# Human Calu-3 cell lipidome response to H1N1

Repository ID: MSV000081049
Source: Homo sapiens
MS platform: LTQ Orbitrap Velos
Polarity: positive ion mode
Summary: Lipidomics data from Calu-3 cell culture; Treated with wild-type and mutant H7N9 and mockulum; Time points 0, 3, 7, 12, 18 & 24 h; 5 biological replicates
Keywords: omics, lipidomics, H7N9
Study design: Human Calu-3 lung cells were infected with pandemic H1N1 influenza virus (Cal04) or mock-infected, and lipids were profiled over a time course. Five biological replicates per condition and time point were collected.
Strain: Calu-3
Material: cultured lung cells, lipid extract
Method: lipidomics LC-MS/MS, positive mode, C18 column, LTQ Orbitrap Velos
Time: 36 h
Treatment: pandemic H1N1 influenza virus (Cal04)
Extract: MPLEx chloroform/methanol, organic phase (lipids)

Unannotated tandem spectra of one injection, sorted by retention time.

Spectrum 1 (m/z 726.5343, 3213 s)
|mz|abundance|
|-----|-----|
|202.9678|54|
|266.2496|147|
|285.3497|78|
|312.2239|50|
|330.2757|87|
|346.2760|39|
|361.3445|350|
|362.3422|118|
|364.3235|942|
|365.3016|999|
|366.2186|334|
|366.9515|33|
|485.4670|90|
|501.5951|114|
|564.7391|160|
|598.6306|34|
|607.6247|68|
|629.5729|160|
|666.8271|296|
|667.4956|670|
|707.5469|196|
|708.6840|518|

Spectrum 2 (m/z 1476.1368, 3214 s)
|mz|abundance|
|-----|-----|
|692.6396|40|
|718.6055|303|
|732.7181|68|
|734.6403|870|
|742.6270|999|
|744.7596|55|
|748.6513|140|
|756.6731|133|
|757.6493|32|
|758.6293|208|
|760.7673|31|
|769.6241|34|
|772.7477|40|
|917.6694|66|
|925.8230|54|
|1417.2161|67|

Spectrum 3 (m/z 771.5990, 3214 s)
|mz|abundance|
|-----|-----|
|124.9995|74|
|184.0728|999|
|185.0765|338|
|186.0771|257|

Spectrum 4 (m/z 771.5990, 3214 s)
|mz|abundance|
|-----|-----|
|184.0759|999|
|185.0937|536|
|186.0946|315|
|504.5818|36|
|629.4977|67|
|630.6171|41|
|643.6163|72|
|712.5487|76|
|728.6436|52|

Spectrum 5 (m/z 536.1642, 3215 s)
|mz|abundance|
|-----|-----|
|147.0654|37|
|149.0447|583|
|167.0553|137|
|221.0842|129|
|223.0635|120|
|225.0425|38|
|239.0948|65|
|281.0508|816|
|299.0614|999|
|326.9655|59|
|341.0175|104|
|344.9763|243|
|359.0281|170|
|415.0364|489|

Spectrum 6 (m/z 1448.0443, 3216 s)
|mz|abundance|
|-----|-----|
|361.2609|80|
|364.1879|209|
|583.4758|147|
|706.6938|33|
|723.6320|33|
|724.5309|999|
|946.8656|180|

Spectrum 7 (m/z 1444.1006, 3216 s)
|mz|abundance|
|-----|-----|
|535.6562|126|
|602.4160|232|
|628.6549|92|
|667.8413|181|
|675.6708|105|
|707.7119|244|
|708.7739|999|
|709.4708|249|
|718.5894|891|
|719.6898|844|
|720.6469|538|
|735.5349|74|
|736.6011|439|
|737.6357|384|
|740.6878|313|
|744.4788|110|
|750.7681|139|
|794.0232|277|
|893.7471|180|
|953.1213|104|

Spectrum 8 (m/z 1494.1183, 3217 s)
|mz|abundance|
|-----|-----|
|734.6370|929|
|735.6420|86|
|748.6284|152|
|758.6465|79|
|759.6762|75|
|760.6528|999|
|761.6824|32|
|774.6011|165|
|917.6343|65|
|943.7288|59|
|1435.1571|46|

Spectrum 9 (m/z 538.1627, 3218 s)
|mz|abundance|
|-----|-----|
|147.0651|53|
|149.0447|967|
|150.0435|114|
|151.0413|260|
|167.0554|219|
|221.0841|140|
|223.0654|154|
|225.0550|59|
|239.0944|78|
|281.0507|667|
|282.0513|254|
|283.0478|765|
|299.0612|808|
|300.0617|384|
|301.0587|999|
|328.9620|64|
|341.0167|62|
|343.0152|161|
|344.9754|125|
|345.9763|105|
|346.9738|300|
|359.0291|82|
|360.0274|54|
|361.0254|213|
|415.0348|108|
|416.0363|138|
|417.0339|863|
|505.1069|65|

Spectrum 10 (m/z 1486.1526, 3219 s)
|mz|abundance|
|-----|-----|
|718.6324|827|
|719.5714|40|
|732.5981|110|
|742.8181|63|
|743.6865|35|
|744.6804|72|
|758.6715|30|
|767.6617|35|
|768.6233|999|
|769.7107|40|
|782.5923|112|
|901.7455|70|
|951.6637|49|
|1427.2253|103|

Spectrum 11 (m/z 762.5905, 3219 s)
|mz|abundance|
|-----|-----|
|184.0007|999|
|185.0022|296|
|185.9833|112|

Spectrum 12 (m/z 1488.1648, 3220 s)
|mz|abundance|
|-----|-----|
|693.6551|30|
|718.6376|794|
|719.6380|884|
|720.6450|201|
|732.6340|97|
|733.6113|126|
|742.6449|91|
|743.6180|83|
|744.6119|408|
|745.6678|132|
|746.7185|36|
|758.6586|52|
|768.6364|822|
|769.6238|999|
|770.6118|276|
|782.6366|111|
|783.7103|170|
|784.6339|44|
|795.6938|34|
|901.7621|54|
|902.6938|71|
|951.6797|66|
|952.6636|105|
|1428.0905|98|
|1429.1927|47|

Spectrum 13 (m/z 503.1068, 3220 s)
|mz|abundance|
|-----|-----|
|147.0651|59|
|149.0447|999|
|167.0551|219|
|221.0841|184|
|239.0947|83|
|281.0505|531|
|299.0612|653|
|326.9654|118|
|341.0171|104|
|344.9762|479|
|359.0281|141|
|415.0357|172|

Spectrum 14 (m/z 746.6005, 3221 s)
|mz|abundance|
|-----|-----|
|184.0095|999|
|185.1004|160|
|386.3445|76|
|605.5433|72|
|623.6926|51|
|703.5167|535|

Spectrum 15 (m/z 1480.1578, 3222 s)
|mz|abundance|
|-----|-----|
|718.6077|973|
|719.6139|999|
|720.6519|152|
|732.6414|106|
|733.6617|102|
|734.6355|288|
|735.6321|299|
|736.6509|62|
|744.6512|472|
|745.6400|549|
|746.6169|114|
|748.6173|49|
|749.6245|66|
|758.6851|56|
|759.7187|64|
|760.6260|581|
|761.6099|673|
|762.6239|142|
|774.7082|131|
|775.6307|161|
|901.6442|38|
|902.7854|38|
|917.6514|37|
|918.6427|36|
|943.6920|93|
|944.7622|118|
|1420.2041|119|
|1421.1812|47|

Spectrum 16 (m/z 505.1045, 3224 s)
|mz|abundance|
|-----|-----|
|147.0652|54|
|149.0445|999|
|150.0435|120|
|151.0414|288|
|167.0551|111|
|169.0516|58|
|185.8522|49|
|188.9635|40|
|221.0827|124|
|223.0791|79|
|237.0414|43|
|239.0957|69|
|241.0938|66|
|281.0498|249|
|282.0488|162|
|283.0462|266|
|299.0615|314|
|300.0617|148|
|301.0577|375|
|326.9583|56|
|328.9657|89|
|344.9755|172|
|345.9781|99|
|346.9733|411|
|359.0262|55|
|361.0219|92|
|417.0336|160|

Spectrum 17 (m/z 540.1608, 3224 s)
|mz|abundance|
|-----|-----|
|149.0446|779|
|150.0434|216|
|151.0413|616|
|167.0549|168|
|169.0517|110|
|223.0793|136|
|225.0604|119|
|227.0390|78|
|281.0505|256|
|282.0507|257|
|283.0477|874|
|284.0483|294|
|285.0453|353|
|299.0610|277|
|300.0617|266|
|301.0586|999|
|302.0590|387|
|303.0557|455|
|343.0168|73|
|345.0126|75|
|346.9733|234|
|347.9738|164|
|348.9712|249|
|361.0261|153|
|363.0240|140|
|417.0328|180|
|418.0348|146|
|419.0319|533|

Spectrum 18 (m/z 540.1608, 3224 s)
|mz|abundance|
|-----|-----|
|283.0234|107|
|284.0034|39|
|285.0000|45|
|507.1257|355|
|522.2000|32|
|523.1512|999|

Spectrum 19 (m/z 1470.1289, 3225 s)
|mz|abundance|
|-----|-----|
|734.5830|792|
|735.6128|999|
|736.6465|227|
|748.5811|123|
|749.6245|167|
|750.7354|40|
|917.7399|57|
|918.6759|65|
|1410.1533|53|

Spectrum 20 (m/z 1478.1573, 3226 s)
|mz|abundance|
|-----|-----|
|718.5958|999|
|719.6157|31|
|732.6350|114|
|734.6187|249|
|743.6367|31|
|744.6226|420|
|748.6068|52|
|758.6978|55|
|760.5921|633|
|761.5274|35|
|774.6403|146|
|901.6298|31|
|917.7687|37|
|943.6642|102|
|1419.1361|77|

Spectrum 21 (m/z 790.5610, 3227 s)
|mz|abundance|
|-----|-----|
|146.9815|451|
|184.0728|999|
|585.5226|137|
|607.5042|417|
|731.4963|459|

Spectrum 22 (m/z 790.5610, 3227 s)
|mz|abundance|
|-----|-----|
|188.0237|30|
|225.1342|44|
|239.7961|45|
|280.6924|33|
|346.8253|39|
|379.0422|41|
|402.4690|31|
|405.2232|109|
|447.2961|33|
|487.8504|30|
|511.5752|44|
|543.2313|38|
|607.5814|50|
|613.6987|49|
|644.7451|37|
|667.4994|320|
|692.5138|132|
|723.3629|58|
|731.6432|999|
|733.3115|36|
|752.0232|52|

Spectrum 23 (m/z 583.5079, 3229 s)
|mz|abundance|
|-----|-----|
|142.9726|338|
|171.1821|140|
|215.2101|328|
|240.7959|116|
|279.3303|317|
|285.2816|697|
|286.0535|202|
|353.1108|210|
|492.5316|999|
|528.9562|241|
|534.1455|155|
|561.3447|218|
|564.8445|727|
|566.3462|184|

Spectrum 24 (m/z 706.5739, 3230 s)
|mz|abundance|
|-----|-----|
|184.0146|748|
|266.2551|999|
|420.3950|35|
|561.6585|39|
|583.5070|42|

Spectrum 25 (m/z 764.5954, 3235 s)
|mz|abundance|
|-----|-----|
|124.9997|72|
|184.0729|999|
|185.0766|435|
|186.0773|473|
|187.0807|103|

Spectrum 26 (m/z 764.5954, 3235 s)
|mz|abundance|
|-----|-----|
|184.0488|999|
|185.0911|986|
|186.0361|756|
|187.0511|170|
|188.0446|39|
|335.3485|34|
|352.0987|30|
|383.1235|95|
|404.3402|96|
|413.5056|43|
|415.2313|30|
|430.0985|37|
|479.2255|35|
|568.3602|42|
|579.6125|95|
|642.7432|35|
|667.6505|220|
|705.5662|477|
|732.1965|83|

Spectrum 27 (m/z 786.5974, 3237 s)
|mz|abundance|
|-----|-----|
|184.1313|999|
|367.2199|35|
|503.1811|34|
|505.1787|111|
|688.8562|34|
|726.6305|162|
|727.7063|101|

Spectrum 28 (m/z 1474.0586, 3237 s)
|mz|abundance|
|-----|-----|
|431.7515|92|
|545.0334|93|
|681.5006|191|
|705.8636|96|
|715.1371|127|
|723.9043|84|
|724.5999|609|
|740.8112|237|
|744.7620|999|
|750.8512|216|
|756.8398|140|
|770.4504|187|
|794.6030|105|
|809.6776|269|
|824.6390|132|
|915.1324|112|
|976.9885|112|
|987.4283|89|
|1113.8802|89|
|1298.0448|131|
|1305.1166|123|
|1316.4913|303|
|1319.3792|177|
|1391.4679|181|
|1415.1445|173|
|1433.0338|92|
|1465.7583|313|
|1466.9825|303|

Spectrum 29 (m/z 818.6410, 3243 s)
|mz|abundance|
|-----|-----|
|184.0072|999|
|259.2661|32|
|288.2011|114|
|352.4085|33|
|386.4353|38|
|504.7816|67|
|518.4700|186|
|525.6932|38|
|528.3040|37|
|552.2402|115|
|633.5010|49|
|720.4229|57|
|722.4955|32|
|755.4598|64|
|759.6407|404|
|780.0850|32|
|783.4133|41|
|800.8833|95|
|812.4844|38|

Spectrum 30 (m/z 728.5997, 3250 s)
|mz|abundance|
|-----|-----|
|133.8333|31|
|146.9818|234|
|154.8227|33|
|168.9148|33|
|184.0730|550|
|331.0993|34|
|332.2860|33|
|339.2908|55|
|363.2789|72|
|364.2860|73|
|523.5087|348|
|545.4908|111|
|586.5220|65|
|587.5296|554|
|605.5480|32|
|669.4825|999|

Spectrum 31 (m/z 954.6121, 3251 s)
|mz|abundance|
|-----|-----|
|262.2030|211|
|490.3539|553|
|505.7633|396|
|548.7687|713|
|550.6069|339|
|557.7426|222|
|598.3398|357|
|607.0414|221|
|610.7517|756|
|621.1401|260|
|630.5681|241|
|674.7833|236|
|768.5516|212|
|771.6976|999|
|794.3120|317|
|809.0935|269|
|830.3979|269|
|831.5461|627|
|843.5642|256|
|855.6294|326|
|898.4672|694|
|918.6847|470|

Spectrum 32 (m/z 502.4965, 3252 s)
|mz|abundance|
|-----|-----|
|118.1384|91|
|206.8210|51|
|247.0627|177|
|256.2689|240|
|258.8396|54|
|264.2718|397|
|272.7793|38|
|280.2928|150|
|361.1966|267|
|405.0142|65|
|439.4287|311|
|443.3444|999|
|467.7573|47|
|484.3362|144|

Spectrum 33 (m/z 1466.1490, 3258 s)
|mz|abundance|
|-----|-----|
|505.2930|31|
|704.5880|94|
|706.6194|999|
|720.6532|165|
|744.7351|42|
|760.6619|527|
|761.7234|52|
|762.7023|89|
|774.5991|277|
|859.7023|41|
|889.8784|89|
|943.5159|62|
|1407.2024|74|

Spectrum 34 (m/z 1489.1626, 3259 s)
|mz|abundance|
|-----|-----|
|543.1034|60|
|704.6301|71|
|718.5492|101|
|719.6915|510|
|730.6035|553|
|733.7880|67|
|744.7288|821|
|745.6694|846|
|746.6443|101|
|758.9915|129|
|760.0653|61|
|760.7367|999|
|770.7542|538|
|771.7078|343|
|774.6631|97|
|782.6958|97|
|784.6561|121|
|785.8118|56|
|786.7058|96|
|886.6583|56|
|902.8032|58|
|913.8783|37|
|927.8390|89|
|928.7939|41|
|1210.6738|50|
|1430.1738|50|
|1431.2855|130|
|1475.5891|37|

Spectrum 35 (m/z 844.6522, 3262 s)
|mz|abundance|
|-----|-----|
|184.0750|190|
|254.8233|31|
|307.7306|48|
|385.1870|35|
|502.7514|63|
|520.6631|54|
|561.4945|51|
|562.3748|41|
|593.8095|42|
|639.7629|38|
|654.6941|54|
|734.6023|36|
|785.5188|999|
|786.6306|98|
|827.8047|40|

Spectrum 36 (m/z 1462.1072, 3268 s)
|mz|abundance|
|-----|-----|
|532.2721|44|
|692.5352|55|
|693.8624|91|
|706.5217|57|
|708.6763|73|
|716.6726|139|
|717.7614|112|
|718.6710|502|
|719.7325|248|
|730.7015|55|
|732.7770|94|
|735.8994|45|
|744.6539|999|
|745.6999|249|
|746.5597|78|
|758.7769|150|
|769.7739|199|
|770.7109|865|
|771.5515|53|
|782.6699|195|
|803.5815|62|
|877.4575|80|
|884.9727|63|
|901.5621|56|
|925.7891|130|
|1009.0547|44|
|1229.0568|53|
|1403.1595|55|

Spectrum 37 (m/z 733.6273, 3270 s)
|mz|abundance|
|-----|-----|
|181.0908|145|
|184.0705|999|
|240.9088|116|
|331.2213|124|
|358.7719|91|
|438.1673|221|
|480.6834|163|
|568.5464|583|
|587.6732|160|
|609.8665|297|
|611.7170|308|
|675.4286|209|
|690.6571|875|
|721.1100|220|

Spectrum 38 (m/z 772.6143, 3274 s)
|mz|abundance|
|-----|-----|
|166.1857|232|
|184.0692|999|
|185.0293|228|
|186.0928|398|
|227.2649|45|
|273.0635|31|
|303.3140|100|
|463.3476|63|
|502.5263|147|
|504.4139|194|
|589.1049|99|
|631.6359|141|
|649.7883|150|
|675.6959|111|
|679.9409|80|
|686.9047|96|
|713.5323|484|
|726.7975|98|
|729.5929|156|
|754.7611|492|

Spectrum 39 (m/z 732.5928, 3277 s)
|mz|abundance|
|-----|-----|
|236.1289|186|
|238.9377|144|
|258.2791|58|
|292.3577|176|
|374.8790|37|
|400.2710|73|
|476.3086|90|
|508.3278|61|
|534.8339|81|
|579.5736|188|
|586.5640|486|
|587.7515|999|
|605.4814|167|
|608.6550|369|
|609.5916|713|
|612.0465|76|
|634.5224|544|
|635.2655|151|
|679.5353|289|

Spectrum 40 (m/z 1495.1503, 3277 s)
|mz|abundance|
|-----|-----|
|706.6383|70|
|707.7135|70|
|708.6801|57|
|732.6085|40|
|733.8373|112|
|734.6119|955|
|735.6000|263|
|748.7038|169|
|749.6791|32|
|760.6411|999|
|761.5966|304|
|762.6297|42|
|774.6001|183|
|775.6964|50|
|787.7130|77|
|788.6339|43|
|917.6329|55|
|943.7483|104|
|944.6591|64|
|1435.3239|61|
|1436.1879|38|

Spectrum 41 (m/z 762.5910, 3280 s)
|mz|abundance|
|-----|-----|
|184.0071|999|
|184.9845|272|
|185.9879|104|
|378.2358|159|
|385.2336|51|

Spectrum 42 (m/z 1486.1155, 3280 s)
|mz|abundance|
|-----|-----|
|577.6030|248|
|627.6970|213|
|646.4178|35|
|692.6161|143|
|716.7452|64|
|718.7390|557|
|719.5923|137|
|721.5280|31|
|724.6503|39|
|732.5615|39|
|733.8225|42|
|742.7637|138|
|744.5947|158|
|760.7006|213|
|762.8519|78|
|767.2198|94|
|768.6272|999|
|769.6704|67|
|770.8208|113|
|780.9119|34|
|782.7468|141|
|786.6837|130|
|794.6354|137|
|808.9116|34|
|929.3662|40|
|951.6715|62|
|1363.1364|33|
|1427.3947|46|

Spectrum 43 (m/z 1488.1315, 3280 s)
|mz|abundance|
|-----|-----|
|693.7407|45|
|717.5303|37|
|718.6178|780|
|719.6443|115|
|720.5802|32|
|732.5983|60|
|733.5142|35|
|742.5616|32|
|743.7863|107|
|744.6549|999|
|745.6699|84|
|758.6046|318|
|768.6107|93|
|769.7117|142|
|770.6382|721|
|771.7247|72|
|782.7009|59|
|784.7668|180|
|795.5560|40|
|927.7463|84|
|953.6705|121|
|954.9078|32|
|1108.9802|32|
|1429.2434|121|

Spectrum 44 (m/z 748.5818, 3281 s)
|mz|abundance|
|-----|-----|
|184.0443|318|
|185.0640|108|
|237.9582|32|
|422.4402|37|
|482.4953|55|
|603.9990|53|
|625.5701|999|
|650.6793|73|
|707.9518|87|
|716.3589|61|
|729.8412|30|

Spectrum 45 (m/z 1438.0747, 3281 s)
|mz|abundance|
|-----|-----|
|102.0367|54|
|184.0728|999|
|185.0773|72|
|365.3880|58|
|414.2509|56|
|563.1218|59|
|577.5124|154|
|578.5224|178|
|655.8741|59|
|800.3920|53|
|1193.6189|129|
|1246.2690|74|
|1259.9448|73|
|1268.8143|116|
|1297.4807|215|
|1297.9877|221|
|1326.3752|51|
|1338.7167|61|
|1354.9679|58|
|1404.1614|55|

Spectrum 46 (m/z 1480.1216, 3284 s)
|mz|abundance|
|-----|-----|
|692.6053|219|
|693.6782|210|
|707.6826|32|
|718.6035|999|
|719.5818|820|
|720.6041|264|
|732.5807|127|
|733.6832|124|
|734.7335|129|
|735.5999|129|
|744.5868|89|
|745.6427|92|
|746.7415|54|
|760.5892|664|
|761.6243|691|
|762.6288|209|
|774.6849|102|
|775.7064|131|
|776.6556|80|
|786.6682|133|
|787.6735|222|
|788.6470|40|
|902.6641|57|
|943.7850|50|
|944.7400|113|
|970.7949|48|
|1420.2595|100|
|1421.0597|70|

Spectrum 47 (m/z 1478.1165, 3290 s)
|mz|abundance|
|-----|-----|
|692.6703|317|
|706.6532|71|
|717.6711|56|
|718.6077|999|
|732.5900|98|
|733.6926|66|
|734.6262|102|
|744.6686|164|
|758.6882|53|
|760.5891|871|
|761.6497|49|
|774.7125|195|
|786.7604|291|
|800.5857|32|
|901.6506|46|
|943.6567|121|
|969.6923|36|
|1419.2632|89|

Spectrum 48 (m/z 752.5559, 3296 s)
|mz|abundance|
|-----|-----|
|249.2936|67|
|279.2721|51|
|295.1420|208|
|411.4426|188|
|413.1563|83|
|455.4514|107|
|583.9185|79|
|611.6310|527|
|613.1918|74|
|626.6895|349|
|627.6024|303|
|647.1327|136|
|654.5773|999|
|693.7638|92|
|708.5045|135|
|733.6010|207|
|734.8806|339|

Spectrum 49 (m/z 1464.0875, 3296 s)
|mz|abundance|
|-----|-----|
|605.6281|108|
|692.5427|80|
|693.6156|184|
|704.7282|236|
|706.6366|110|
|718.6083|408|
|719.6613|999|
|726.4997|88|
|730.8251|145|
|732.7371|403|
|734.9045|85|
|744.7066|731|
|745.6911|580|
|746.6997|151|
|748.5511|104|
|758.5793|205|
|759.9507|149|
|760.6735|273|
|771.0022|207|
|771.7232|340|
|772.8647|125|
|774.7135|128|
|804.0795|84|
|843.5619|135|
|914.7626|136|
|915.6230|124|
|926.0149|148|
|1404.1556|235|

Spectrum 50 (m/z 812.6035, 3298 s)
|mz|abundance|
|-----|-----|
|184.0730|999|
|185.0767|200|
|186.0774|74|
|207.9977|165|
|605.5486|45|

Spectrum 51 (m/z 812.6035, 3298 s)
|mz|abundance|
|-----|-----|
|184.0409|470|
|185.1796|86|
|207.9483|89|
|605.6930|95|
|620.8016|83|
|627.6859|79|
|630.7500|101|
|631.8025|339|
|632.6909|999|
|633.6910|53|
|634.7090|67|
|649.0728|100|
|649.7784|111|
|650.7701|379|
|714.7390|99|
|725.5842|94|
|753.6818|155|
|794.8315|52|
